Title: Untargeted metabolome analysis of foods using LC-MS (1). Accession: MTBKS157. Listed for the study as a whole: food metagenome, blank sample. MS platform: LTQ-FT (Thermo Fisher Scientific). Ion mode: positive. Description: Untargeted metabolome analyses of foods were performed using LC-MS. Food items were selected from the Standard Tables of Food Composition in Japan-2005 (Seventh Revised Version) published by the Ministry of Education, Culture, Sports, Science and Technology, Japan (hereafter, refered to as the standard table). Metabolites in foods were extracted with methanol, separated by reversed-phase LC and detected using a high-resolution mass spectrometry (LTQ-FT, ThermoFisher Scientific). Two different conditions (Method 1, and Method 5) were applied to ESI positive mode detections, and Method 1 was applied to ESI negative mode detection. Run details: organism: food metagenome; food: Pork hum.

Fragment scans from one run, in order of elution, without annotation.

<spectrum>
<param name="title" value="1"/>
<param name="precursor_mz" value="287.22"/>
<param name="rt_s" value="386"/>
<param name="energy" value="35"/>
<mz_values>122.92 145.07 147.35 171.34 186.99 199.20 222.85 227.02 231.09 240.80 245.94 250.94 267.00 269.15</mz_values>
<intensity_values>12 14 10 12 9 48 9 18 10 14 13 23 10 100</intensity_values>
</spectrum>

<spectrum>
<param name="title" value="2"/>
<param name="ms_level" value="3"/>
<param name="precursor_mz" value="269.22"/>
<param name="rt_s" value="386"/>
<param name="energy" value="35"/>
<mz_values>185.12 212.20 213.21 253.06</mz_values>
<intensity_values>3 37 100 8</intensity_values>
</spectrum>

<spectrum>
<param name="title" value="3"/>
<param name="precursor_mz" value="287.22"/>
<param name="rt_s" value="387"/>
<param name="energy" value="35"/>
<mz_values>118.92 124.97 134.71 162.94 199.11 216.11 225.09 227.25 230.81 242.01 244.75 246.10 259.46 269.15</mz_values>
<intensity_values>11 11 50 20 44 8 84 27 10 56 12 100 20 67</intensity_values>
</spectrum>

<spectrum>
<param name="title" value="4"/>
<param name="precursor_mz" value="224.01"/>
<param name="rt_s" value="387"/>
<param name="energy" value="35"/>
<mz_values>114.13 178.07 179.88 182.93 192.96 200.51 207.15</mz_values>
<intensity_values>10 21 7 100 8 4 62</intensity_values>
</spectrum>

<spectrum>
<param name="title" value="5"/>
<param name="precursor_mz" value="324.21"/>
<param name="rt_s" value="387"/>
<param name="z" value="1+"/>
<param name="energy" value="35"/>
<mz_values>268.14 269.22</mz_values>
<intensity_values>21 100</intensity_values>
</spectrum>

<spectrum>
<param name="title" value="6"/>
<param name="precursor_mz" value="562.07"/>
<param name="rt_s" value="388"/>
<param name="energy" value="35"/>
<mz_values>469.73 472.41 502.52 525.73</mz_values>
<intensity_values>36 36 16 100</intensity_values>
</spectrum>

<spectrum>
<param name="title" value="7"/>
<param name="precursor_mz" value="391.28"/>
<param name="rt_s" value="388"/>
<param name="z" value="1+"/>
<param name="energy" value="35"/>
<mz_values>113.89 145.06 148.80 150.03 167.06 167.97 209.09 261.56 279.26 280.05 351.04 355.88 373.82 382.93</mz_values>
<intensity_values>12 19 79 71 23 33 7 38 100 83 32 7 32 25</intensity_values>
</spectrum>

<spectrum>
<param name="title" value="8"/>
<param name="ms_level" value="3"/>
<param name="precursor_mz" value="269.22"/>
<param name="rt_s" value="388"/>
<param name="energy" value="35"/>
<mz_values>212.26 213.18 253.03</mz_values>
<intensity_values>52 100 16</intensity_values>
</spectrum>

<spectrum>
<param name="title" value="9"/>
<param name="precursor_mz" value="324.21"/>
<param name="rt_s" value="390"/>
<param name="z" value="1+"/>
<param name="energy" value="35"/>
<mz_values>268.12</mz_values>
<intensity_values>100</intensity_values>
</spectrum>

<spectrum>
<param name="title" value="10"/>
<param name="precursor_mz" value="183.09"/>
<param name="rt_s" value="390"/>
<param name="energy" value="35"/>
<mz_values>128.94 141.89 146.82 164.92</mz_values>
<intensity_values>8 58 44 100</intensity_values>
</spectrum>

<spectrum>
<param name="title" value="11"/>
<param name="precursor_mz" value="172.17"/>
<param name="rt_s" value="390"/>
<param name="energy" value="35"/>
<mz_values>112.90 116.14 127.89 130.80 153.95 155.02</mz_values>
<intensity_values>8 3 5 100 25 3</intensity_values>
</spectrum>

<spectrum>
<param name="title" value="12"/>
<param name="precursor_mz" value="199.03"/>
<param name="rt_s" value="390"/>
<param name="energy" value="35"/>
<mz_values>81.99 82.94 84.10 92.93 97.02 106.82 110.84 120.91 121.90 156.16 157.90 163.04 181.02 185.36</mz_values>
<intensity_values>13 19 15 17 38 12 22 33 16 13 100 27 63 11</intensity_values>
</spectrum>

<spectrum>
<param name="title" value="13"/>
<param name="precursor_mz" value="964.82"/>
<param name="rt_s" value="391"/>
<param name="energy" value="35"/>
<mz_values>299.90</mz_values>
<intensity_values>100</intensity_values>
</spectrum>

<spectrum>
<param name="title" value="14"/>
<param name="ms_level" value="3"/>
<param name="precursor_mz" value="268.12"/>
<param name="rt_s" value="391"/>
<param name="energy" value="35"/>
<mz_values>212.09 252.15</mz_values>
<intensity_values>100 7</intensity_values>
</spectrum>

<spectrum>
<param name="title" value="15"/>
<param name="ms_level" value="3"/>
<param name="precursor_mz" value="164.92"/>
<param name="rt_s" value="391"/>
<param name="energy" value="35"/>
<mz_values>68.86 128.80 146.36 147.03</mz_values>
<intensity_values>5 12 12 100</intensity_values>
</spectrum>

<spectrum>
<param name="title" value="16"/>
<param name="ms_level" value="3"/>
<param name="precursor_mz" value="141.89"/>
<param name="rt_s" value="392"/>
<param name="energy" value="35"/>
<mz_values>97.81 113.82</mz_values>
<intensity_values>100 11</intensity_values>
</spectrum>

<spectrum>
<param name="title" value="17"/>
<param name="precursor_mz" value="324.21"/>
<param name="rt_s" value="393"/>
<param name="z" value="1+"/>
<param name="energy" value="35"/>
<mz_values>268.21 305.83</mz_values>
<intensity_values>100 4</intensity_values>
</spectrum>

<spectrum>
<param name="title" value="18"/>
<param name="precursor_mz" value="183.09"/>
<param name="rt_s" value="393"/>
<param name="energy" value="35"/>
<mz_values>128.99 141.85 146.85 164.92</mz_values>
<intensity_values>9 62 45 100</intensity_values>
</spectrum>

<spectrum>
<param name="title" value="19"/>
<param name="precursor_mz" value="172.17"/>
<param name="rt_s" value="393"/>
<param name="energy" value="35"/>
<mz_values>88.76 112.91 126.05 130.92 131.57 152.04 153.88 155.04 160.60</mz_values>
<intensity_values>6 5 4 100 5 4 13 3 12</intensity_values>
</spectrum>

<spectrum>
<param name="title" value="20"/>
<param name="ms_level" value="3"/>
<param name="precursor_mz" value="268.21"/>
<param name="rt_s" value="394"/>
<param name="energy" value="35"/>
<mz_values>212.01 252.15</mz_values>
<intensity_values>100 8</intensity_values>
</spectrum>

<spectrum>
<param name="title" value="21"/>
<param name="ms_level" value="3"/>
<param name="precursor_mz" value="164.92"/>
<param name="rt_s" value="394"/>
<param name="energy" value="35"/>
<mz_values>68.92 90.96 128.89 146.95</mz_values>
<intensity_values>9 5 30 100</intensity_values>
</spectrum>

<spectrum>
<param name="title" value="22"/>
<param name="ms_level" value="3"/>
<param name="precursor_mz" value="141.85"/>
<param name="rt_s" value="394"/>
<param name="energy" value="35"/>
<mz_values>71.86 97.85 113.91</mz_values>
<intensity_values>7 100 8</intensity_values>
</spectrum>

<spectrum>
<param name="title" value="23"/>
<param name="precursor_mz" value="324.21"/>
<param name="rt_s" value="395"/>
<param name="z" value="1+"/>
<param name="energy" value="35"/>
<mz_values>268.19</mz_values>
<intensity_values>100</intensity_values>
</spectrum>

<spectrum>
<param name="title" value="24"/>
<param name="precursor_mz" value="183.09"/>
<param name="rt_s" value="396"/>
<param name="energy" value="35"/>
<mz_values>128.92 141.83 146.80 165.01</mz_values>
<intensity_values>13 61 42 100</intensity_values>
</spectrum>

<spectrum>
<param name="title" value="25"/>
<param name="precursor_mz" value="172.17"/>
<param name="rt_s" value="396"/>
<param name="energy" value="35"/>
<mz_values>88.79 113.00 125.94 130.30 130.96 136.29 141.69 144.04 151.98 154.01 155.25</mz_values>
<intensity_values>5 6 7 18 100 4 3 3 6 17 4</intensity_values>
</spectrum>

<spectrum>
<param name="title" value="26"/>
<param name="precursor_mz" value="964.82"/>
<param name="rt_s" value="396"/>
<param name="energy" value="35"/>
<mz_values>806.26 882.72</mz_values>
<intensity_values>100 10</intensity_values>
</spectrum>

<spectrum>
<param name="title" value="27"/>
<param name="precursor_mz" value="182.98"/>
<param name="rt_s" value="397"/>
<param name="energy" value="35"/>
<mz_values>128.89 141.85 146.81 164.89</mz_values>
<intensity_values>12 80 48 100</intensity_values>
</spectrum>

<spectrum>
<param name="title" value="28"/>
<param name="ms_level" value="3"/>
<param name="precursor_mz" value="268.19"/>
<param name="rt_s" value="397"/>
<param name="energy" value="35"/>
<mz_values>212.03 252.10</mz_values>
<intensity_values>100 5</intensity_values>
</spectrum>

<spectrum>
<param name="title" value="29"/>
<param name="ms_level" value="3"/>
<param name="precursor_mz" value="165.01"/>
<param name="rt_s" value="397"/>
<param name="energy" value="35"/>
<mz_values>68.91 128.94 146.90</mz_values>
<intensity_values>3 23 100</intensity_values>
</spectrum>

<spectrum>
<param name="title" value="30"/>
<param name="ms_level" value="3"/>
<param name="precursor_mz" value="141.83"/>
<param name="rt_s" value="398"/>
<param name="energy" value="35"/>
<mz_values>97.91 114.10</mz_values>
<intensity_values>100 5</intensity_values>
</spectrum>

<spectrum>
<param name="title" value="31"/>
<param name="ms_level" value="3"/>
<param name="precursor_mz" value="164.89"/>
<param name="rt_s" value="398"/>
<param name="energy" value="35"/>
<mz_values>55.02 129.20 147.05</mz_values>
<intensity_values>17 35 100</intensity_values>
</spectrum>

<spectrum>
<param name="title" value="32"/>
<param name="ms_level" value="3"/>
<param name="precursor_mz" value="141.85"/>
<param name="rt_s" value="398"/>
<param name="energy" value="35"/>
<mz_values>97.88 113.92</mz_values>
<intensity_values>100 4</intensity_values>
</spectrum>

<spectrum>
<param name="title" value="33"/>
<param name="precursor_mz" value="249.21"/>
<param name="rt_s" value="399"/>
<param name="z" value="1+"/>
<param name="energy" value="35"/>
<mz_values>114.84 116.73 172.88 174.90 203.18 231.12</mz_values>
<intensity_values>27 8 100 10 4 11</intensity_values>
</spectrum>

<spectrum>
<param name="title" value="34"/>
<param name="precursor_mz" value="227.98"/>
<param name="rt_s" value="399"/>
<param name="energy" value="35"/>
<mz_values>186.93 199.96</mz_values>
<intensity_values>100 5</intensity_values>
</spectrum>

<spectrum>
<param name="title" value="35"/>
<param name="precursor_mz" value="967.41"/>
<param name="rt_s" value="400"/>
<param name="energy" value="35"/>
<mz_values>753.90 937.64 949.81 954.26</mz_values>
<intensity_values>81 36 90 100</intensity_values>
</spectrum>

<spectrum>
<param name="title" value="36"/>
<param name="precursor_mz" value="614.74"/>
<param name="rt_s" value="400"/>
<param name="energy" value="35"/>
<mz_values>424.30</mz_values>
<intensity_values>100</intensity_values>
</spectrum>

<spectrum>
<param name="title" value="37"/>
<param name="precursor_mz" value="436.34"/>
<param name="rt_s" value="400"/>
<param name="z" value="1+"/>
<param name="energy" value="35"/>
<mz_values>391.00 400.24</mz_values>
<intensity_values>100 4</intensity_values>
</spectrum>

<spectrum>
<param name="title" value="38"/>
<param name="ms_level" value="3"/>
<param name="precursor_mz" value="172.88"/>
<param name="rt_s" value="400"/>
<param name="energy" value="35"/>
<mz_values>58.92 101.09 114.78 117.05 139.45</mz_values>
<intensity_values>21 11 72 100 7</intensity_values>
</spectrum>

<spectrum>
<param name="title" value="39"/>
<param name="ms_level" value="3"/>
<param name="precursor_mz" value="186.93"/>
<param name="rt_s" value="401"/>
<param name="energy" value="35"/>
<mz_values>96.88 114.87 124.98 142.86 145.84 158.89 163.76</mz_values>
<intensity_values>4 8 40 43 100 32 21</intensity_values>
</spectrum>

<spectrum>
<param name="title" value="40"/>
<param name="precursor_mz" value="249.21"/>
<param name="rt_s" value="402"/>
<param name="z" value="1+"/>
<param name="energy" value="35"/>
<mz_values>114.92 116.96 172.93 174.59 175.21 203.06 230.94</mz_values>
<intensity_values>37 8 100 3 4 4 11</intensity_values>
</spectrum>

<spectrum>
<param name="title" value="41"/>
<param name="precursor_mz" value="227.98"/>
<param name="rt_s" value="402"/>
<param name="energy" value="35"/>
<mz_values>186.90 210.20</mz_values>
<intensity_values>100 6</intensity_values>
</spectrum>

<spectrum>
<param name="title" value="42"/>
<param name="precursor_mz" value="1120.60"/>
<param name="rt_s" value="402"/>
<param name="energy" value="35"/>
<mz_values>362.06 636.41 766.97 1084.08 1085.48</mz_values>
<intensity_values>17 13 38 100 85</intensity_values>
</spectrum>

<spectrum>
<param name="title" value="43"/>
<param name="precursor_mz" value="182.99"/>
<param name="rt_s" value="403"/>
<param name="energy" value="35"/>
<mz_values>122.95 128.99 141.90 146.93 159.76 164.89</mz_values>
<intensity_values>4 13 91 61 6 100</intensity_values>
</spectrum>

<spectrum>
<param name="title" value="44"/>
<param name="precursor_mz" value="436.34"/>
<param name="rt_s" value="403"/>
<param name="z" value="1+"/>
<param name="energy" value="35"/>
<mz_values>148.84 174.65 377.12 390.50 391.13 394.96</mz_values>
<intensity_values>6 6 3 12 100 6</intensity_values>
</spectrum>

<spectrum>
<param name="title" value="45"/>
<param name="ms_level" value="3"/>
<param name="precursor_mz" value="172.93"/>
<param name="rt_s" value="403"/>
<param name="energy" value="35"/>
<mz_values>59.04 114.09 114.88 116.96</mz_values>
<intensity_values>4 14 87 100</intensity_values>
</spectrum>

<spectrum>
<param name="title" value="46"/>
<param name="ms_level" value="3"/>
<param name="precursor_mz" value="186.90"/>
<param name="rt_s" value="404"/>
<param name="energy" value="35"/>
<mz_values>96.92 114.87 124.89 130.71 136.01 142.88 145.92 163.75</mz_values>
<intensity_values>20 32 32 4 10 25 100 11</intensity_values>
</spectrum>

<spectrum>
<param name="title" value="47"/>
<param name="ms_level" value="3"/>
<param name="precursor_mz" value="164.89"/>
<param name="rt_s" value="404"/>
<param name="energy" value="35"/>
<mz_values>69.01 128.98 146.96</mz_values>
<intensity_values>4 16 100</intensity_values>
</spectrum>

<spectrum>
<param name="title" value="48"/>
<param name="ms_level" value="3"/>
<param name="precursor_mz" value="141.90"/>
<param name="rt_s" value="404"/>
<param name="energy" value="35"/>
<mz_values>97.90 113.93</mz_values>
<intensity_values>100 3</intensity_values>
</spectrum>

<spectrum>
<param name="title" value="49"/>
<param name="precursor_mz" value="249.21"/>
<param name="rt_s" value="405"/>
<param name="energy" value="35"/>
<mz_values>97.01 114.37 116.82 134.99 172.95 220.84 231.39</mz_values>
<intensity_values>7 29 10 6 100 3 19</intensity_values>
</spectrum>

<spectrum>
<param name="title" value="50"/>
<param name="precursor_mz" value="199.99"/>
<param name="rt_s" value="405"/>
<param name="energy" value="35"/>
<mz_values>112.88 158.94</mz_values>
<intensity_values>3 100</intensity_values>
</spectrum>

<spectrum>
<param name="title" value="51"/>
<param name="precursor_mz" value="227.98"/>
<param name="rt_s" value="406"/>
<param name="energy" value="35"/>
<mz_values>186.94 210.21</mz_values>
<intensity_values>100 3</intensity_values>
</spectrum>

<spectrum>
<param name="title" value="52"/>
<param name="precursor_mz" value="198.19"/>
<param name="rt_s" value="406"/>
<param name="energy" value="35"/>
<mz_values>66.98 80.84 82.92 94.99 96.83 99.99 106.87 110.92 114.02 121.07 138.04 156.22 156.96 180.10</mz_values>
<intensity_values>16 16 34 18 70 23 19 18 20 29 19 39 100 44</intensity_values>
</spectrum>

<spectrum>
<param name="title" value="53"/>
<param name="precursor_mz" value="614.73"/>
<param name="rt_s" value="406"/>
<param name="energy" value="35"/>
<mz_values>508.96 605.99</mz_values>
<intensity_values>100 67</intensity_values>
</spectrum>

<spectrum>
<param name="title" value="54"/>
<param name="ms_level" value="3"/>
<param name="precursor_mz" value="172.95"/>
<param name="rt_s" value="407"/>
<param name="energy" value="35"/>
<mz_values>58.79 114.72 116.88</mz_values>
<intensity_values>25 63 100</intensity_values>
</spectrum>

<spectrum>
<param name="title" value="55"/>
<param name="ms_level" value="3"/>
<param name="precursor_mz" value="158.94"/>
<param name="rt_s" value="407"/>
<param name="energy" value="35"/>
<mz_values>96.88 114.90 118.07 128.98</mz_values>
<intensity_values>100 60 8 4</intensity_values>
</spectrum>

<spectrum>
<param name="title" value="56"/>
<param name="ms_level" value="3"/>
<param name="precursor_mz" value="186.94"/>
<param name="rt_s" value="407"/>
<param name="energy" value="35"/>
<mz_values>96.91 114.86 124.91 142.84 145.79 163.82 168.82</mz_values>
<intensity_values>5 39 26 69 100 40 7</intensity_values>
</spectrum>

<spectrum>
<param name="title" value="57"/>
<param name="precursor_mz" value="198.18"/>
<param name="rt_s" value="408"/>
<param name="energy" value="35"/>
<mz_values>82.92 93.11 95.06 96.95 99.84 107.04 111.03 113.14 114.16 121.03 135.11 156.94 179.94 198.02</mz_values>
<intensity_values>16 19 23 100 48 35 37 18 34 30 20 72 28 16</intensity_values>
</spectrum>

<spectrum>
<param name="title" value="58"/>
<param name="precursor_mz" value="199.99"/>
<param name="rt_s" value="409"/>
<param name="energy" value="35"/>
<mz_values>158.93 182.06 182.67</mz_values>
<intensity_values>100 15 3</intensity_values>
</spectrum>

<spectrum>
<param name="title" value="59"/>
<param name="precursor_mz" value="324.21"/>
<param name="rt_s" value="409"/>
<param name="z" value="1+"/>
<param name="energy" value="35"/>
<mz_values>213.23 268.29 269.23 307.22</mz_values>
<intensity_values>3 31 100 4</intensity_values>
</spectrum>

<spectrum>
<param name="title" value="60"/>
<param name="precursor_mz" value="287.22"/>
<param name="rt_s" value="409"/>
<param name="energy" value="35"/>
<mz_values>99.12 170.91 189.08 199.01 213.24 227.07 229.42 245.39 246.14 258.76 261.73 267.00 269.13 286.96</mz_values>
<intensity_values>20 22 31 100 42 15 20 49 67 41 39 46 90 23</intensity_values>
</spectrum>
